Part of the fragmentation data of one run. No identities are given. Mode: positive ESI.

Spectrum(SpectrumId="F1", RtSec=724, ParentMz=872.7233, mzs=np.array([573.4879, 575.5042, 577.5200, 599.5035, 601.5192, 855.7450]), intensities=np.array([35, 100, 12, 62, 27, 30]))

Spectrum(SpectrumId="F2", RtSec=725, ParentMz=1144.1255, mzs=np.array([614.6259, 758.7219, 758.7490, 786.7669, 842.8295, 842.8611, 844.8425, 870.8585, 872.8827, 1127.0981, 1144.1200]), intensities=np.array([9, 4, 9, 8, 13, 4, 18, 55, 4, 100, 14]))

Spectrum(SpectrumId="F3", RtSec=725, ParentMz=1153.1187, mzs=np.array([264.2707, 614.6181, 784.7482, 812.7874, 868.8461, 870.8608, 872.8762, 888.8742, 896.8749, 898.8962, 1153.1176]), intensities=np.array([4, 5, 4, 3, 29, 60, 8, 4, 33, 5, 100]))

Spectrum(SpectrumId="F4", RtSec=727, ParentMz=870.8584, mzs=np.array([263.2387, 264.2704, 549.4862, 571.4737, 573.4872, 575.5028, 597.4874, 599.5015, 601.5197, 614.6219, 835.7120, 853.7258, 870.8522]), intensities=np.array([4, 9, 8, 17, 100, 51, 38, 58, 7, 7, 6, 53, 63]))

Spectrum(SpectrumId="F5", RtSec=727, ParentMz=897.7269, mzs=np.array([264.2708, 575.5027, 576.5102, 597.4877, 598.4911, 599.5028, 600.5016, 601.5212, 602.5239, 614.6140, 614.6389, 615.6293, 624.5129, 862.7277, 880.7456]), intensities=np.array([10, 9, 14, 18, 30, 53, 100, 18, 28, 6, 4, 14, 6, 6, 55]))

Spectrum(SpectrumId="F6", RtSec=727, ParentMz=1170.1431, mzs=np.array([614.6163, 784.7504, 868.8469, 870.8600, 872.8793, 896.8730, 1153.1174, 1170.1437]), intensities=np.array([4, 9, 33, 55, 5, 39, 100, 8]))

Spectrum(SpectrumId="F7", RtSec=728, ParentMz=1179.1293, mzs=np.array([612.6056, 614.6204, 810.7629, 894.8622, 896.8763, 898.8959, 1179.1263]), intensities=np.array([4, 6, 7, 37, 85, 19, 100]))

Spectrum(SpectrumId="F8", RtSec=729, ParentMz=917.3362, mzs=np.array([59.0636, 88.1150, 589.5186, 601.5164, 603.5365, 611.8745, 612.8863, 613.8922, 615.5195, 617.5497, 618.5551, 619.5582, 629.5583, 917.3421]), intensities=np.array([4, 10, 5, 6, 18, 4, 63, 41, 3, 37, 5, 12, 3, 100]))

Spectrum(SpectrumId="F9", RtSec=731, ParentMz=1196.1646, mzs=np.array([614.6141, 810.7668, 894.8640, 896.8766, 898.8913, 1179.1273, 1196.1533]), intensities=np.array([7, 11, 41, 76, 16, 100, 12]))

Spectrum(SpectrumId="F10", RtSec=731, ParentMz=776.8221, mzs=np.array([71.0920, 127.1494, 149.1329, 163.1486, 167.1399, 169.1977, 183.2068, 197.2280, 239.2686, 247.2452, 253.2914, 255.2281, 257.2532, 265.2536, 283.2636, 309.3615, 323.3628, 337.3771, 351.4015, 475.5187, 477.5331, 477.5712, 479.3931, 503.5370, 505.5723, 519.4246, 759.7889, 776.8197]), intensities=np.array([2, 2, 2, 2, 2, 3, 3, 6, 3, 3, 3, 5, 5, 14, 27, 6, 4, 3, 5, 2, 20, 4, 2, 3, 3, 4, 43, 100]))

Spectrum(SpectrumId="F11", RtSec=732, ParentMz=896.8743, mzs=np.array([575.5014, 597.4862, 599.5032, 601.5175, 623.5044, 861.7273, 879.7400, 896.8713]), intensities=np.array([21, 32, 100, 30, 7, 5, 49, 23]))

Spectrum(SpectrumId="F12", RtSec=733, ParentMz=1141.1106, mzs=np.array([88.1144, 548.5494, 600.6112, 602.6082, 602.6411, 620.6354, 638.6378, 786.7457, 786.7742, 856.8419, 858.8599, 870.8655, 876.8539, 876.8798, 884.8812, 886.8810, 902.8897, 1141.1138]), intensities=np.array([2, 2, 3, 2, 2, 4, 3, 2, 4, 13, 21, 3, 1, 3, 30, 1, 3, 100]))

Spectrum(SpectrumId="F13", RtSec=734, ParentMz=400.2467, mzs=np.array([74.1008, 88.1142, 341.1009, 400.2469]), intensities=np.array([15, 100, 5, 38]))

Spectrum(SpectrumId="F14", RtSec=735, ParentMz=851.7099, mzs=np.array([551.5029, 552.5060, 577.5179, 578.5220]), intensities=np.array([27, 47, 51, 100]))

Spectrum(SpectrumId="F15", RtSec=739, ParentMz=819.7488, mzs=np.array([519.4381, 520.4435, 521.4576, 522.4603, 523.4728, 524.4767, 545.4565, 546.4596, 547.4720, 548.4756, 573.4874, 574.4901, 575.5007, 576.5063, 601.5187, 602.5231, 802.6951]), intensities=np.array([35, 70, 57, 100, 8, 12, 24, 41, 26, 47, 17, 40, 13, 34, 25, 72, 24]))

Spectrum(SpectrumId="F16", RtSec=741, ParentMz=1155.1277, mzs=np.array([616.6389, 634.6465, 786.7653, 870.8605, 872.8785, 890.8906, 898.8917, 916.9077, 1155.1294]), intensities=np.array([2, 3, 3, 12, 24, 3, 25, 2, 100]))

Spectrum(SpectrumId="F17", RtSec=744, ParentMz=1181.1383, mzs=np.array([616.6409, 634.6490, 812.7828, 870.8720, 896.8735, 898.8934, 900.9094, 916.8986, 1181.1475]), intensities=np.array([3, 5, 3, 2, 17, 56, 3, 7, 100]))

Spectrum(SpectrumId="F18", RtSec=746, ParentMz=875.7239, mzs=np.array([575.5031, 576.5065, 577.5188, 578.5221, 601.5186, 602.5222, 603.5341, 604.5366, 858.7598]), intensities=np.array([57, 100, 44, 76, 47, 96, 7, 14, 18]))

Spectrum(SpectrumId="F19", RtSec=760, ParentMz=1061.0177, mzs=np.array([577.5187, 591.5308, 605.5483, 661.6103, 675.6267, 689.6428, 703.6559, 759.7225, 761.7363, 773.7352, 787.7533, 1061.0160]), intensities=np.array([15, 2, 4, 1, 1, 1, 1, 5, 24, 2, 19, 100]))

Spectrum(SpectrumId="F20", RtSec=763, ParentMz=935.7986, mzs=np.array([102.1291, 577.5213, 578.5221, 605.5491, 606.5544, 608.5629, 633.5728, 634.5811, 635.5930, 636.5991, 653.5531, 661.6066, 662.6174, 853.7230, 877.7244, 877.7460, 935.8013]), intensities=np.array([4, 1, 1, 1, 2, 1, 2, 3, 2, 3, 1, 1, 2, 16, 2, 1, 100]))

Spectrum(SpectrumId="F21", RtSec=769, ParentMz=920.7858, mzs=np.array([88.1136, 573.4880, 575.5014, 599.4999, 601.5159, 605.5471, 615.8922, 619.5570, 621.5733, 623.4991, 647.4990, 903.7432]), intensities=np.array([100, 4, 18, 20, 7, 5, 5, 5, 7, 14, 7, 13]))

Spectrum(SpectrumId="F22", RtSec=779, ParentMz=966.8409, mzs=np.array([88.1130, 603.5381, 881.7528, 884.7745, 884.8105, 906.7162, 908.7768, 966.8416]), intensities=np.array([7, 4, 87, 25, 5, 15, 15, 100]))

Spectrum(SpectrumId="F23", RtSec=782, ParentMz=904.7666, mzs=np.array([577.5175, 603.5326, 604.5361, 605.5458, 607.5595, 631.5634, 887.7971]), intensities=np.array([10, 56, 33, 100, 7, 12, 5]))

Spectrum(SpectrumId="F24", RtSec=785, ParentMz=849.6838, mzs=np.array([549.4860, 550.4896, 551.5023, 552.5058, 575.5023, 576.5060, 577.5183, 578.5181, 603.5330, 604.5375, 849.6926]), intensities=np.array([24, 41, 18, 32, 49, 100, 12, 25, 4, 9, 6]))

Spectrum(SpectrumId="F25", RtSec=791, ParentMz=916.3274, mzs=np.array([59.0635, 601.5236, 602.5237, 610.8719, 611.8793, 612.8861, 613.8879, 615.5373, 616.5353, 617.5494, 618.5503, 898.7855, 916.3364]), intensities=np.array([10, 4, 5, 4, 41, 33, 14, 3, 10, 7, 7, 4, 100]))

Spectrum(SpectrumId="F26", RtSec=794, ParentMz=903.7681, mzs=np.array([601.5165, 602.5192, 603.5331, 604.5370, 605.5466, 606.5507, 886.7905]), intensities=np.array([6, 13, 55, 100, 7, 11, 7]))

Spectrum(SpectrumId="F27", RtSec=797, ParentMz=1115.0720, mzs=np.array([575.5032, 577.5174, 603.5345, 815.7827, 817.7949, 841.7999, 1115.0587]), intensities=np.array([2, 3, 12, 32, 3, 5, 100]))

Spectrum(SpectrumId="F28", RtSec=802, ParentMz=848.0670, mzs=np.array([547.4699, 548.4736, 549.4863, 550.4903, 551.5025, 552.5057, 573.4865, 574.4896, 575.5018, 576.5058, 601.5180, 602.5208, 604.5385, 812.7200, 830.7295]), intensities=np.array([33, 63, 52, 100, 6, 10, 42, 95, 40, 80, 19, 50, 6, 5, 25]))

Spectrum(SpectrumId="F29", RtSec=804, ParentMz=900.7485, mzs=np.array([599.5013, 601.5176, 603.5332, 883.7712]), intensities=np.array([4, 100, 53, 16]))

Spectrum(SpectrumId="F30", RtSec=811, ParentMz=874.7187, mzs=np.array([575.5029, 577.5181, 601.5183, 603.5330, 857.7555]), intensities=np.array([100, 78, 93, 14, 14]))

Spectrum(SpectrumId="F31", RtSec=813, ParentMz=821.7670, mzs=np.array([521.4555, 522.4587, 523.4710, 524.4744, 547.4706, 548.4733, 549.4855, 550.4889, 575.5009, 576.5054, 577.5189, 578.5204, 603.5337, 604.5363, 804.7140]), intensities=np.array([28, 48, 40, 67, 49, 100, 18, 38, 33, 81, 6, 13, 6, 17, 7]))

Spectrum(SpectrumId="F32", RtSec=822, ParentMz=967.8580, mzs=np.array([88.1130, 882.7586, 885.7788, 907.6797, 907.7068, 907.7349, 907.7758, 909.7648, 909.7928, 923.7517, 931.7247]), intensities=np.array([4, 100, 30, 6, 8, 5, 14, 5, 14, 9, 4]))

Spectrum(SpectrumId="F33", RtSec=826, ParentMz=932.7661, mzs=np.array([74.0995, 100.1135, 102.1292, 577.5180, 603.5327, 604.5345, 605.5458, 630.5553, 631.5645, 632.5680, 633.5780, 635.5964, 659.5946, 915.8276, 932.7749]), intensities=np.array([3, 2, 4, 3, 17, 8, 18, 2, 19, 11, 44, 5, 5, 4, 100]))

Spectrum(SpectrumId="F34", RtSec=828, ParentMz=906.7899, mzs=np.array([577.5159, 579.5319, 603.5330, 604.5354, 605.5467, 606.5510, 607.5603, 633.5789]), intensities=np.array([14, 9, 5, 17, 100, 25, 65, 23]))

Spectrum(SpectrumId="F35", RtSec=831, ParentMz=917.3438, mzs=np.array([59.0636, 88.1138, 603.5354, 611.8789, 612.8852, 613.8908, 614.8895, 617.5499, 619.5637, 917.3447]), intensities=np.array([3, 3, 8, 5, 63, 35, 3, 14, 4, 100]))

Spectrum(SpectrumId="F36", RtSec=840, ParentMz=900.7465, mzs=np.array([599.5035, 601.5191, 603.5339, 883.7706]), intensities=np.array([4, 100, 52, 16]))

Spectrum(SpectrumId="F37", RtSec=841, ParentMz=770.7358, mzs=np.array([495.4391, 496.4423, 497.4442, 523.4699, 524.4724, 525.4760, 551.5023, 552.5033, 553.5089]), intensities=np.array([29, 87, 91, 23, 83, 100, 5, 21, 29]))

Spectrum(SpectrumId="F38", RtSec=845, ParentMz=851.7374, mzs=np.array([551.5011, 552.5064, 577.5174, 578.5217]), intensities=np.array([27, 45, 52, 100]))

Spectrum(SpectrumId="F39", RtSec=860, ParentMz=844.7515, mzs=np.array([545.4542, 547.4692, 549.4880, 571.4741, 573.4863, 575.5023, 599.5020, 601.5127, 809.6918, 827.7122]), intensities=np.array([23, 100, 25, 27, 53, 5, 46, 16, 5, 32]))

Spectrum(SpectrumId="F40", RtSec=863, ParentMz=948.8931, mzs=np.array([88.1140, 100.1140, 577.5163, 579.5353, 599.5052, 601.5192, 603.5297, 649.5169, 651.5275, 879.7445, 931.7630, 948.8882]), intensities=np.array([15, 1, 1, 1, 1, 2, 2, 2, 2, 1, 2, 100]))

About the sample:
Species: Homo sapiens
Material: white adipose tissue
Method: positive ion mode
Time: 7 days
Dose: 1 uM
Data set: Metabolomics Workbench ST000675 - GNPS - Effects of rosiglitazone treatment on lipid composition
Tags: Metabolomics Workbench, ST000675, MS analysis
